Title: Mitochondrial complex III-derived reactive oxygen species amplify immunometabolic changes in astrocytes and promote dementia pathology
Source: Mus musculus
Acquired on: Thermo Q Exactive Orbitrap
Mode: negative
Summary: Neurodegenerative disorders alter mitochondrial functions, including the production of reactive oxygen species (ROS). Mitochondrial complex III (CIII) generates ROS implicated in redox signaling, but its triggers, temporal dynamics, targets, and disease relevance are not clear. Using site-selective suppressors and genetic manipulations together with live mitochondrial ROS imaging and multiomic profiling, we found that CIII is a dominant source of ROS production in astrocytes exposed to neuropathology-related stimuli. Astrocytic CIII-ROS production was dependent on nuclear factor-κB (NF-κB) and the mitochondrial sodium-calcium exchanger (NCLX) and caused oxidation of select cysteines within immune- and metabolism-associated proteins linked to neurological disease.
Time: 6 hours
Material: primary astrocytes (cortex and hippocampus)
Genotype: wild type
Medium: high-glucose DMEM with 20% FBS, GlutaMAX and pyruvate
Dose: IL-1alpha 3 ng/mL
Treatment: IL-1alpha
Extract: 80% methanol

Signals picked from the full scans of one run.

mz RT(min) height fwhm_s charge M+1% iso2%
130.014 12.26 2.6e4 9 - - -
308.005 12.28 3.0e5 8 - - -
197.894 12.28 2.8e5 6 - - -
193.953 12.28 2.6e5 8 - - -
178.884 12.28 2.6e5 5 - - -
405.982 12.28 2.5e5 8 - - -
133.014 12.28 2.4e5 5 - - -
268.983 12.28 2.1e5 6 - - -
194.901 12.28 1.6e5 5 - - -
510.859 12.28 1.6e5 6 - - -
224.023 12.28 1.4e5 6 - - -
257.007 12.28 1.1e5 5 - - -
146.028 12.28 1.1e5 6 - - -
347.039 12.28 1.0e5 6 - - -
73.029 12.30 3.4e5 13 - - -
523.998 12.30 2.9e5 6 - - -
138.019 12.30 2.7e5 75 - - -
240.978 12.30 1.4e5 10 - - -
416.850 12.30 1.4e5 33 - - -
175.946 12.30 1.3e5 8 - - -
283.264 12.30 1.2e5 91 - - -
96.960 12.32 3.3e5 7 - - -
166.993 12.32 2.5e5 85 - - -
241.059 12.32 2.2e5 12 - - -
262.093 12.32 1.8e5 13 - - -
138.980 12.32 5.9e4 6 - - -
176.999 12.34 3.5e5 14 - - -
78.956 12.34 3.2e5 5 - - -
178.960 12.34 2.5e5 30 - - -
214.996 12.34 2.2e5 7 - - -
85.029 12.34 1.8e5 14 - - -
293.056 12.34 1.8e5 12 - - -
202.072 12.36 2.9e5 10 - - -
118.023 12.36 2.9e5 10 - - -
880.781 12.36 2.5e5 11 - - -
79.966 12.36 2.5e5 6 - - -
111.009 12.36 2.3e5 12 - - -
277.032 12.36 1.7e5 14 - - -
139.980 12.36 9.4e4 11 - - -
77.884 12.36 8.8e4 17 - - -
80.963 12.38 2.8e5 10 - - -
264.952 12.38 2.4e5 16 - - -
140.035 12.38 2.0e5 69 - - -
73.215 12.38 9.1e4 19 - - -
490.880 12.38 9.0e4 12 - - -
374.913 12.38 8.7e4 24 - - -
537.742 12.38 7.1e4 16 - - -
73.232 12.40 3.6e5 16 - - -
83.014 12.40 6.2e4 16 - - -
445.052 12.42 3.2e5 14 - - -
99.009 12.42 2.4e5 79 - - -
495.866 12.42 8.7e4 39 - - -
138.020 12.44 3.1e5 309 - - -
98.025 12.44 2.7e5 11 - - -
153.030 12.44 1.8e5 402 - - -
634.743 12.44 1.8e5 22 - - -
143.071 12.44 1.7e5 8 - - -
258.926 12.44 1.6e5 12 - - -
180.059 12.44 8.0e4 17 - - -
512.841 12.44 7.8e4 17 - - -
415.845 12.46 3.4e5 32 - - -
514.823 12.46 2.3e5 39 - - -
156.912 12.46 1.5e5 8 - - -
167.997 12.46 7.5e4 6 - - -
273.001 12.48 3.4e5 8 - - -
189.051 12.48 1.7e5 16 - - -
176.916 12.48 1.5e5 10 - - -
171.020 12.48 1.4e5 7 - - -
176.955 12.48 7.6e4 12 - - -
240.081 12.48 6.3e4 10 - - -
96.975 12.50 3.6e5 16 - - -
194.975 12.50 3.1e5 11 - - -
236.902 12.50 2.4e5 27 - - -
732.721 12.50 2.4e5 23 - - -
87.020 12.50 2.3e5 6 - - -
194.980 12.50 1.9e5 13 - - -
176.951 12.50 1.8e5 17 - - -
96.980 12.50 1.7e5 8 - - -
404.053 12.50 1.5e5 19 - - -
96.949 12.50 6.8e4 13 - - -
176.961 12.50 5.7e4 12 - - -
143.035 12.52 3.2e5 96 - - -
397.889 12.52 2.5e5 18 - - -
176.948 12.52 1.8e5 6 - - -
143.108 12.52 1.4e5 12 - - -
127.051 12.52 1.4e5 8 - - -
154.014 12.52 1.3e5 6 - - -
96.981 12.52 8.0e4 11 - - -
193.035 12.52 6.6e4 15 - - -
198.917 12.54 3.1e5 33 - - -
175.946 12.54 2.0e5 18 - - -
103.040 12.54 1.6e5 5 - - -
115.015 12.54 1.4e5 5 - - -
157.014 12.54 1.2e5 33 - - -
436.827 12.56 1.6e5 45 - - -
840.306 12.56 1.2e5 7 - - -
152.035 12.56 1.1e5 309 - - -
98.025 12.58 2.4e5 10 - - -
105.019 12.58 1.6e5 308 - - -
181.072 12.58 1.2e5 34 - - -
